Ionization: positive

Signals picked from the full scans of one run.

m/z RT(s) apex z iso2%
169.978 188 9.1e0 - -
128.955 189 3.6e1 - -
111.984 189 1.4e1 - -
376.195 189 1.2e1 - -
348.179 189 6.8e0 - -
112.022 190 6.2e0 - -
186.960 190 2.8e1 - -
623.221 191 2.0e1 - -
110.019 191 1.0e1 - -
146.063 191 4.4e1 - -
130.968 191 3.8e1 - -
192.069 191 2.8e1 - -
190.086 192 3.1e1 - -
114.969 192 1.0e1 - -
207.072 193 3.8e1 - -
443.034 193 3.1e1 - -
165.058 193 3.0e1 - -
473.175 193 1.0e1 - -
127.038 194 1.0e1 - -
395.193 194 9.1e0 - -
744.206 194 5.1e0 - -
174.088 194 5.1e0 - -
169.978 195 8.8e0 - -
392.175 195 1.3e1 - -
112.956 196 1.2e1 - -
102.093 197 1.0e1 - -
141.961 197 4.5e1 - -
338.095 197 4.3e1 - -
171.992 197 8.1e0 - -
418.218 197 6.1e0 - -
110.024 198 6.1e0 - -
295.129 198 2.7e1 - -
509.238 198 6.1e0 - -
419.122 199 4.2e1 - -
128.953 199 3.6e1 - -
170.060 199 3.2e1 - -
171.068 199 3.1e1 - -
195.067 199 2.4e1 - -
169.047 199 1.7e1 - -
213.075 199 1.1e1 - -
604.188 200 2.3e1 - -
145.934 201 1.3e1 - -
205.094 201 1.2e1 - -
222.120 201 9.7e0 - -
102.015 201 5.5e0 - -
259.111 201 1.2e1 - -
447.237 201 6.1e0 - -
581.165 202 1.4e1 - -
102.092 203 1.1e1 - -
128.956 203 3.1e1 - -
115.963 203 1.3e1 - -
110.020 203 1.0e1 - -
156.966 203 9.9e0 - -
599.171 204 2.8e1 - -
186.960 204 2.7e1 - -
341.140 204 3.7e1 - -
100.509 206 1.0e1 - -
503.208 206 3.2e1 - -
449.175 206 1.9e1 - -
113.969 209 4.6e1 - -
179.068 209 1.5e1 - -
128.953 210 4.1e1 - -
112.959 210 1.1e1 - -
142.972 210 8.1e0 - -
186.958 211 3.0e1 - -
110.020 211 9.1e0 - -
457.126 212 2.2e1 - -
151.038 212 7.1e0 - -
702.208 213 3.8e1 - -
130.967 213 3.2e1 - -
102.091 213 1.0e1 - -
594.805 214 3.4e1 - -
147.050 214 1.8e1 - -
182.978 214 7.4e0 - -
144.081 214 2.1e1 - -
128.957 215 3.5e1 - -
112.016 215 1.2e1 - -
295.128 215 2.7e1 - -
596.169 215 6.2e0 - -
681.075 216 2.6e1 - -
1214.221 216 4.6e1 - -
634.061 216 4.1e1 - -
608.612 216 3.7e1 - -
338.556 216 1.9e1 - -
475.260 216 6.1e0 - -
321.196 217 1.9e1 - -
636.071 217 1.2e1 - -
501.112 218 8.1e0 - -
128.952 218 3.4e1 - -
143.963 219 1.1e1 - -
145.930 219 1.0e1 - -
431.294 220 9.1e0 - -
112.019 221 1.2e1 - -
407.164 221 7.1e0 - -
148.054 221 5.1e0 - -
616.267 222 1.8e1 - -
115.970 222 1.1e1 - -
114.974 222 8.1e0 - -
111.021 222 2.7e1 - -
158.004 222 1.5e1 - -
403.160 222 8.1e0 - -
110.017 223 9.0e0 - -
141.961 224 4.2e1 - -
145.936 224 1.0e1 - -
668.345 225 2.0e1 - -
114.970 225 8.1e0 - -
245.189 226 3.7e1 - -
345.219 226 1.2e1 - -
451.131 227 2.6e1 - -
112.020 227 1.2e1 - -
560.766 227 9.1e0 - -
263.144 227 1.5e1 - -
681.078 228 2.7e1 - -
111.985 228 1.2e1 - -
195.064 228 1.1e1 - -
925.127 228 7.1e0 - -
614.159 228 2.4e1 - -
564.138 228 2.3e1 - -
102.015 228 5.1e0 - -
100.512 229 7.1e0 - -
141.963 230 3.2e1 - -
207.069 230 2.6e1 - -
171.992 230 8.1e0 - -
473.246 230 2.3e1 - -
114.974 230 1.0e1 - -
1216.206 231 2.6e1 - -
675.087 231 1.5e1 - -
1741.429 231 2.3e1 - -
635.292 231 8.1e0 - -
302.212 232 2.4e1 - -
601.611 232 1.2e1 - -
123.116 232 9.1e0 - -
618.593 232 6.9e0 - -
851.156 233 2.5e1 - -
1184.275 233 1.5e1 - -
156.976 233 7.1e0 - -
100.514 233 6.1e0 - -
209.159 235 4.5e1 - -
1175.310 235 2.6e1 - -
145.929 235 7.1e0 - -
633.141 235 4.2e1 - -
667.092 235 3.8e1 - -
227.179 235 8.1e0 - -
545.037 236 3.0e1 - -
669.077 236 9.1e0 - -
130.007 236 5.1e0 - -
461.263 238 2.4e1 - -
365.141 238 1.6e1 - -
115.965 238 1.1e1 - -
130.968 238 4.1e1 - -
113.966 238 4.0e1 - -
641.285 238 1.1e1 - -
838.372 238 7.1e0 - -
141.961 239 3.8e1 - -
111.519 239 6.1e0 - -
640.274 240 3.1e1 - -
440.118 240 1.6e1 - -
583.179 240 1.5e1 - -
155.000 240 1.2e1 - -
338.059 241 3.1e1 - -
207.146 241 3.5e1 - -
263.142 241 2.5e1 - -
272.115 242 4.7e1 - -
155.070 242 2.3e1 - -
102.093 242 9.1e0 - -
664.081 242 2.1e1 - -
401.164 242 1.8e1 - -
445.115 242 9.5e0 - -
432.281 243 2.1e1 - -
145.945 243 8.1e0 - -
579.307 243 8.1e0 - -
959.157 244 1.6e1 - -
603.120 244 1.6e1 - -
1295.206 244 3.7e1 - -
445.125 244 1.0e1 - -
701.101 245 2.3e1 - -
475.277 245 1.9e1 - -
169.978 246 7.1e0 - -
128.955 246 3.2e1 - -
102.088 246 8.1e0 - -
125.061 247 7.1e0 - -
158.003 248 1.0e1 - -
1185.242 249 3.7e1 - -
1747.351 249 3.2e1 - -
603.118 249 3.1e1 - -
620.089 249 1.4e1 - -
589.266 249 1.3e1 - -
331.560 249 1.1e1 - -
588.143 250 1.2e1 - -
330.553 250 2.8e1 - -
666.084 250 1.1e1 - -
207.101 251 1.4e1 - -
366.216 251 9.1e0 - -
159.101 252 4.1e1 - -
141.960 252 3.4e1 - -
128.952 252 2.7e1 - -
199.066 252 1.8e1 - -
331.165 252 1.3e1 - -
111.986 252 1.0e1 - -
665.242 253 1.5e1 - -
114.971 253 8.9e0 - -
130.971 254 3.9e1 - -
112.018 254 1.2e1 - -
156.967 254 6.1e0 - -
699.130 254 5.1e0 - -
361.179 255 7.1e0 - -
449.124 255 3.3e1 - -
115.966 255 9.1e0 - -
171.989 256 9.1e0 - -
145.938 256 6.1e0 - -
1837.411 257 4.2e1 - -
595.402 257 3.3e1 - -
594.147 257 2.9e1 - -
646.078 257 2.0e1 - -
331.163 257 1.7e1 - -
529.043 257 3.7e1 - -
1190.324 257 3.2e1 - -
594.689 257 2.1e1 - -
530.054 257 1.1e1 - -
633.120 258 2.9e1 - -
667.194 258 6.1e0 - -
130.968 259 3.9e1 - -
611.162 260 3.1e1 - -
817.238 260 1.4e1 - -
114.973 260 1.1e1 - -
452.213 260 7.1e0 - -
579.180 261 3.4e1 - -
593.155 261 1.8e1 - -
110.022 261 1.3e1 - -
112.018 262 1.5e1 - -
395.103 262 2.9e1 - -
332.223 262 1.9e1 - -
519.218 262 6.1e0 - -
115.962 263 9.1e0 - -
771.215 263 4.7e1 - -
145.932 263 8.1e0 - -
755.178 264 2.9e1 - -
143.109 264 2.4e1 - -
624.661 264 3.9e1 - -
1411.387 265 4.1e1 - -
623.122 265 2.0e1 - -
651.627 265 1.9e1 - -
683.104 265 1.8e1 - -
825.145 265 1.0e1 - -
647.162 265 4.4e1 - -
219.105 266 4.5e1 - -
248.979 267 1.1e1 - -
128.956 267 2.9e1 - -
804.114 268 1.2e1 - -
303.048 268 2.9e1 - -
110.021 268 1.0e1 - -
736.753 269 3.6e1 3 -
536.225 270 3.2e1 - -
128.953 270 4.6e1 - -
738.059 270 6.1e0 - -
565.157 271 2.5e1 - -
115.968 271 1.1e1 - -
424.134 273 8.1e0 - -
141.958 273 3.9e1 - -
114.973 273 1.4e1 - -
143.963 273 6.1e0 - -
609.185 274 4.6e1 - -
612.178 274 1.2e1 - -
130.010 275 8.1e0 - -
755.186 275 8.1e0 - -
463.121 275 6.1e0 - -
810.113 276 7.1e0 - -
461.771 276 4.4e1 - -
141.962 277 4.5e1 - -
581.150 277 2.0e1 - -
158.010 277 1.6e1 - -
111.986 277 1.3e1 - -
157.131 277 1.3e1 - -
112.955 277 5.3e0 - -
771.189 277 5.1e0 - -
186.959 277 2.8e1 - -
163.134 278 3.4e1 - -
370.251 278 3.3e1 - -
597.167 278 1.2e1 - -
100.511 278 1.1e1 - -
117.937 278 6.1e0 - -
359.153 279 3.6e1 - -
788.215 280 3.7e1 - -
375.013 280 2.7e1 - -
565.165 280 1.4e1 - -
111.983 281 8.9e0 - -
219.109 281 7.5e0 - -
289.992 281 3.1e1 - -
313.141 282 2.6e1 - -
579.173 282 6.1e0 - -
835.317 282 7.1e0 - -
111.987 283 1.6e1 - -
169.978 283 1.2e1 - -
790.170 283 9.1e0 - -
102.092 283 9.0e0 - -
209.080 284 1.0e1 - -
655.187 285 4.4e1 1 -
159.963 285 8.1e0 - -
565.143 285 8.1e0 - -
736.433 286 9.1e0 - -
186.959 287 3.2e1 - -
578.152 287 1.8e1 - -
114.977 287 8.1e0 - -
111.519 287 5.4e0 - -
111.022 287 3.8e1 - -
596.183 288 2.5e1 - -
130.006 288 1.1e1 - -
110.017 288 1.1e1 - -
593.207 288 1.0e1 - -
143.958 288 7.1e0 - -
624.277 290 2.6e1 - -
102.023 290 5.1e0 - -
678.095 290 2.7e1 - -
757.183 290 8.6e0 - -
806.037 291 2.2e1 - -
798.163 291 3.0e1 - -
1571.440 291 2.7e1 - -
679.089 291 1.3e1 - -
785.183 292 2.9e1 - -
798.676 292 1.9e1 - -
793.200 292 4.6e1 - -
771.873 292 3.2e1 - -
1596.348 292 2.9e1 - -
1566.350 292 2.3e1 - -
809.163 293 2.4e1 - -
479.113 293 2.1e1 - -
413.075 293 2.8e1 - -
827.140 293 2.7e1 - -
819.195 293 1.6e1 - -
158.007 293 1.3e1 - -
171.999 293 7.1e0 - -
786.193 294 1.3e1 - -
100.512 294 1.0e1 - -
463.132 295 4.3e1 - -
112.964 295 6.1e0 - -
509.144 295 4.1e1 - -
321.071 296 2.6e1 - -
111.981 296 1.8e1 - -
159.968 296 9.1e0 - -
608.195 296 7.1e0 - -
677.215 297 3.3e1 - -
685.158 297 8.1e0 - -
251.181 297 1.2e1 - -
495.133 298 3.6e1 - -
393.211 298 1.4e1 - -
787.190 298 1.2e1 - -
110.018 298 1.4e1 - -
407.171 299 1.3e1 - -
325.106 299 1.2e1 - -
607.161 299 1.0e1 - -
128.954 299 4.2e1 - -
186.958 299 3.1e1 - -
624.288 299 2.8e1 - -
130.009 300 8.1e0 - -
175.076 300 8.1e0 - -
141.962 301 4.6e1 - -
649.251 301 4.7e1 - -
189.098 301 4.5e1 - -
594.273 301 4.2e1 - -
207.107 301 3.1e1 - -
734.121 301 2.2e1 - -
569.816 302 3.7e1 - -
158.004 302 1.1e1 - -
610.202 303 4.1e1 - -
493.130 303 3.1e1 - -
589.198 304 4.6e1 - -
141.961 304 3.5e1 - -
115.964 304 1.1e1 - -
442.239 305 2.8e1 - -
112.015 305 1.9e1 - -
114.968 305 9.1e0 - -
112.959 306 1.2e1 - -
159.964 306 8.1e0 - -
147.044 307 1.1e1 - -
117.937 307 9.0e0 - -
594.274 307 3.9e1 - -
158.005 307 1.5e1 - -
553.268 307 1.0e1 - -
756.704 308 8.1e0 - -
100.511 308 1.2e1 - -
804.229 308 1.2e1 - -
550.228 308 6.1e0 - -
128.955 309 4.1e1 - -
787.215 309 2.9e1 - -
110.021 310 1.7e1 - -
112.019 312 1.5e1 - -
357.136 312 3.6e1 - -
112.015 312 1.8e1 - -
158.001 313 1.5e1 - -
794.252 313 7.1e0 - -
105.036 314 3.6e1 - -
186.962 314 3.3e1 - -
123.047 314 1.9e1 - -
128.952 315 4.1e1 - -
891.192 315 3.2e1 - -
111.986 315 1.2e1 - -
509.132 315 1.0e1 - -
102.092 315 6.9e0 - -
141.961 316 4.5e1 - -
401.166 317 3.7e1 - -
